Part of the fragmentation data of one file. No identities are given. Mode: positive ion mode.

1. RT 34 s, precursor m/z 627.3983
443.0133 100.0

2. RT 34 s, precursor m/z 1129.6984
406.4022 69.1,
679.9577 100.0

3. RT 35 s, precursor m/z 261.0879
82.9449 8.5,
220.0195 4.9,
261.0903 100.0

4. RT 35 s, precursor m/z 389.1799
74.0809 5.6,
96.9221 8.6,
100.0119 4.9,
104.1073 8.8,
177.0264 4.7,
184.0940 6.4,
191.8414 5.7,
191.8690 5.3,
214.0065 68.0,
215.0096 7.3,
242.0004 49.1,
258.1104 32.4,
271.9644 100.0,
272.9679 10.4,
273.9619 37.9

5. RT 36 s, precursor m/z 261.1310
82.9450 0.6,
135.0025 0.7,
199.9769 0.6,
261.1310 100.0

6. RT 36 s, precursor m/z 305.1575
169.9864 1.0,
177.0246 4.1,
244.8698 0.5,
246.0187 1.4,
264.0807 1.0,
305.1571 100.0

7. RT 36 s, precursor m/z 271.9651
135.9773 11.6,
136.0065 3.2,
214.0064 100.0,
271.9651 18.6

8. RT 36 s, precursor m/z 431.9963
90.9767 17.7,
158.9642 20.5,
159.9674 12.0,
160.0354 7.0,
226.9518 22.9,
227.9551 26.8,
228.0394 12.4,
296.0279 8.7,
374.0372 100.0

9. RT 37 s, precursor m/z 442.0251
374.0370 100.0

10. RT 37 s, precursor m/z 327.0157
122.9247 14.2,
191.0405 100.0

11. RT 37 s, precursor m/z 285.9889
120.0033 5.9,
149.9934 44.7,
150.0138 100.0,
160.0350 5.0,
168.9639 36.7,
226.9224 12.4,
228.0378 52.1

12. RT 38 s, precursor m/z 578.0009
76.8772 4.7,
112.8959 4.9,
225.0174 4.5,
248.8694 5.5,
374.0367 100.0,
396.0182 20.5,
464.0054 6.6

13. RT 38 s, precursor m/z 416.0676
96.9222 4.1,
104.1068 21.8,
151.0577 3.3,
161.8945 3.3,
221.0186 30.4,
280.0602 6.7,
280.0919 100.0,
355.9451 4.5,
386.9623 3.2

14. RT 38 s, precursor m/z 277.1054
122.9243 0.9,
124.9224 2.8,
150.9767 0.6,
164.9302 0.8,
202.8854 1.5,
218.8600 2.2,
219.0827 0.6,
277.1049 100.0

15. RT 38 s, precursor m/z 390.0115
155.0739 2.1,
184.7939 2.2,
206.0556 5.1,
207.0592 2.7,
254.8997 10.9,
304.8354 2.5,
351.8429 2.8,
390.0107 100.0

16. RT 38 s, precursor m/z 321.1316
164.9303 1.9,
192.9992 1.5,
202.8877 2.2,
246.7529 1.0,
260.8460 1.0,
262.8421 1.9,
321.1313 100.0

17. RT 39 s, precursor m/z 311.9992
86.0967 4.4,
164.9301 7.0,
168.9639 16.2,
176.0414 3.7,
176.0659 6.9,
184.9379 78.9,
228.0376 25.8,
244.0113 100.0,
252.9255 5.0,
311.9983 4.6

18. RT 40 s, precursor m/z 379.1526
106.9508 18.0,
126.9866 7.8,
142.0327 8.7,
243.0297 10.1,
379.1501 100.0

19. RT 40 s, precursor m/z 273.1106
237.1213 7.2,
273.1086 100.0

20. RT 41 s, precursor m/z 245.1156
142.0327 5.6,
156.0093 1.6,
170.0275 1.6,
184.9375 9.2,
185.9419 2.8,
186.9131 7.2,
245.1165 100.0

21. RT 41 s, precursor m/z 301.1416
164.9299 2.8,
180.9040 43.1,
245.0782 2.3,
282.8498 8.9,
301.1402 100.0

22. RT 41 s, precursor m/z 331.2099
98.9841 2.7,
208.9304 1.5,
209.0655 1.7,
331.2092 100.0

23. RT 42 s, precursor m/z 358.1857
175.1190 7.8,
184.0735 100.0

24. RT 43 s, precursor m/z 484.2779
84.0807 2.3,
149.1490 1.5,
299.3723 1.7,
351.2386 8.5,
397.4674 1.6,
484.2767 100.0

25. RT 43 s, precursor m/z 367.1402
104.1071 58.6,
184.0734 100.0,
367.1399 10.0

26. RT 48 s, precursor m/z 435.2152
51.0633 2.3,
82.1055 3.0,
85.0284 2.8,
93.0722 2.7,
120.1472 2.7,
435.2144 100.0

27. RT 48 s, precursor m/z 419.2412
70.0440 0.7,
84.0203 0.8,
87.9384 1.0,
273.9986 1.0,
393.6531 1.0,
419.2405 100.0

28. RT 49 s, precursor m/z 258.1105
104.1071 100.0,
184.0741 3.3,
258.1111 40.2

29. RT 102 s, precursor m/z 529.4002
184.0734 100.0

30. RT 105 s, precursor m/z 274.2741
51.4232 1.1,
63.0798 1.0,
91.3744 2.1,
122.6880 1.1,
274.2740 100.0

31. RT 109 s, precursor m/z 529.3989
104.1071 19.2,
184.0735 100.0,
511.3907 5.0,
529.4014 10.8

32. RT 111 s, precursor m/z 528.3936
104.1070 78.3,
184.0735 100.0,
510.3829 10.0,
528.3938 31.6

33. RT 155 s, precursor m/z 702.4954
81.0129 63.5,
111.9999 82.9,
274.9110 81.3,
277.6991 79.2,
402.2991 83.4,
684.2958 100.0

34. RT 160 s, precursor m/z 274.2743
69.9013 0.9,
96.6672 1.1,
124.6038 1.0,
126.2507 1.3,
137.9111 0.9,
274.2741 100.0

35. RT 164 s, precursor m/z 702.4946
52.9611 75.6,
67.4101 76.1,
77.5418 100.0,
107.5203 97.3,
111.6261 88.2,
116.7153 88.6,
128.4894 84.0,
128.6179 97.1,
191.4710 86.4,
199.6382 86.9,
200.1885 95.5,
213.3653 87.5,
216.4342 88.6,
247.5788 93.7,
299.5722 97.2

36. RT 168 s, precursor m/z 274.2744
66.6203 1.1,
128.3216 1.1,
163.8206 1.0,
274.2741 100.0

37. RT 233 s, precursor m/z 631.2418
90.1071 4.5,
129.8441 5.4,
142.9383 6.1,
164.9206 100.0,
262.8979 39.3,
314.0004 4.5,
448.6630 4.5,
586.9576 5.6,
627.2695 5.2

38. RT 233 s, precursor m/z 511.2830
142.9386 100.0,
209.7872 3.2

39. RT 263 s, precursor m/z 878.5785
275.1610 14.3,
415.1747 34.4,
471.2369 89.2,
527.2961 100.0,
675.3527 19.5

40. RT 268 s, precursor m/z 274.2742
202.7638 0.9,
274.2741 100.0

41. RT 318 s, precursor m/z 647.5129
184.0734 100.0

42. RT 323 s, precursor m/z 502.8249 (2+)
88.1124 12.6,
91.3741 13.2,
164.9296 24.4,
234.7909 4.0,
266.8788 22.0,
284.8897 49.3,
306.8706 5.1,
368.8274 20.8,
386.8367 100.0,
404.8484 63.2

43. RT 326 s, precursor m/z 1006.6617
75.9138 7.7,
198.7987 9.0,
219.1757 11.7,
250.8770 9.7,
321.1320 32.1,
377.1928 14.1,
415.1747 72.9,
469.1879 15.6,
471.2379 37.6,
487.1960 72.5,
525.2492 17.1,
527.3043 32.2,
543.2606 19.0,
581.3128 17.0,
599.3185 44.0,
635.2467 58.5,
653.2590 100.0,
691.3101 51.7,
709.3196 18.3,
731.4189 13.3,
747.3658 18.3,
846.8091 10.4

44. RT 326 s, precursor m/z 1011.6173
224.1547 3.4,
241.8108 3.8,
348.3989 3.4,
515.7527 3.2,
525.9203 3.7,
714.0966 3.8,
783.4409 3.4,
953.4797 3.9,
1011.6162 100.0

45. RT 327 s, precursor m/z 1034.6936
110.8760 81.7,
351.6513 87.5,
434.7286 100.0,
567.1796 86.9,
637.6259 88.7

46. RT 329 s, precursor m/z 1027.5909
75.9753 5.2,
188.0986 6.4,
211.8632 6.6,
276.0685 7.1,
435.8201 7.4,
554.9337 6.5,
1027.5867 100.0

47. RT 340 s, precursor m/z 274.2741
50.0251 0.9,
61.9178 0.8,
274.2740 100.0

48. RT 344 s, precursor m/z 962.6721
96.0846 81.6,
133.8762 81.1,
212.9072 100.0,
354.8646 88.4

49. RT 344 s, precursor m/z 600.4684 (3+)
133.0857 26.2,
157.7972 3.7,
177.1121 7.9,
181.8682 4.0,
189.4081 4.0,
199.4966 4.0,
231.3115 4.3,
340.0893 6.6,
386.8390 27.3,
404.8474 100.0,
415.2539 53.6,
551.7318 6.4,
649.7614 7.1,
688.2495 8.3,
1128.4949 8.1

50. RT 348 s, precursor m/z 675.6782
59.0496 8.8,
121.1004 6.4,
184.0742 47.2,
303.3046 13.5,
321.3154 36.7,
338.3409 100.0,
434.8097 8.0,
556.5088 7.5

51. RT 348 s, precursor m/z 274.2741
91.3746 1.8,
117.8656 0.8,
274.2740 100.0

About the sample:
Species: Homo sapiens
Mass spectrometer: Thermo Q Exactive Orbitrap
Preparation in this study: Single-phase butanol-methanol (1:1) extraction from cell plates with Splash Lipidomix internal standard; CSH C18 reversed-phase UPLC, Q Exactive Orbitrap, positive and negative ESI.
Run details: method: positive polarity, reversed-phase C18; extract: butanol-methanol (1:1); strain: LNCaP AI; material: LNCaP AI cells; chromatography: Reversed phase; Acquity CSH C18 (100 x 2.1mm, 1.7um)
Project: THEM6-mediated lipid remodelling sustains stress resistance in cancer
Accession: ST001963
